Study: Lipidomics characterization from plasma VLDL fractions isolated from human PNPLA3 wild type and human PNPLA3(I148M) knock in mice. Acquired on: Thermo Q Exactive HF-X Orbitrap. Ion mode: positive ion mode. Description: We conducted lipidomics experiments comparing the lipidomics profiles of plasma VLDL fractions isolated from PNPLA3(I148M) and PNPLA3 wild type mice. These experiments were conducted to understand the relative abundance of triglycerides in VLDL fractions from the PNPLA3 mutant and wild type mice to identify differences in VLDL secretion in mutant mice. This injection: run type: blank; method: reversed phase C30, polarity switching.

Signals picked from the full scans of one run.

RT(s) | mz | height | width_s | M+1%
1256 | 341.157 | 2.3e5 | 13 | -
1256 | 207.940 | 4.0e5 | 3 | -
1256 | 1896.519 | 3.9e5 | 3 | 123
1256 | 207.829 | 3.2e5 | 4 | -
1256 | 1921.526 | 3.1e5 | 3 | 123
1256 | 208.051 | 2.8e5 | 3 | -
1256 | 494.476 | 2.6e5 | 15 | -
1256 | 356.285 | 2.6e5 | 37 | -
1256 | 295.213 | 2.3e5 | 13 | -
1256 | 268.176 | 2.2e5 | 27 | -
1256 | 644.495 | 2.1e5 | 20 | -
1256 | 373.183 | 1.9e5 | 7 | -
1257 | 969.889 | 3.5e5 | 56 | -
1257 | 834.755 | 2.7e5 | 15 | -
1257 | 510.405 | 2.1e5 | 12 | -
1257 | 1043.030 | 2.1e5 | 5 | -
1257 | 255.218 | 1.8e5 | 8 | -
1258 | 313.162 | 2.6e5 | 41 | -
1258 | 212.159 | 2.4e5 | 17 | -
1258 | 771.669 | 2.4e5 | 7 | -
1258 | 791.689 | 2.2e5 | 22 | -
1258 | 325.198 | 2.2e5 | 33 | -
1258 | 680.673 | 1.8e5 | 8 | -
1259 | 205.075 | 3.0e5 | 29 | -
1259 | 255.085 | 3.0e5 | 295 | -
1259 | 272.970 | 2.4e5 | 34 | -
1259 | 407.335 | 2.1e5 | 6 | -
1259 | 249.156 | 2.0e5 | 8 | -
1259 | 265.202 | 1.9e5 | 17 | -
1260 | 248.187 | 2.5e5 | 31 | -
1260 | 343.224 | 2.4e5 | 12 | -
1260 | 782.725 | 2.3e5 | 5 | -
1260 | 802.821 | 2.3e5 | 11 | -
1260 | 545.541 | 2.1e5 | 10 | -
1261 | 313.117 | 2.8e5 | 145 | -
1261 | 320.256 | 2.5e5 | 8 | -
1261 | 210.085 | 2.1e5 | 6 | -
1261 | 706.642 | 2.0e5 | 8 | -
1261 | 588.591 | 1.9e5 | 9 | -
1262 | 850.673 | 4.9e5 | 7 | -
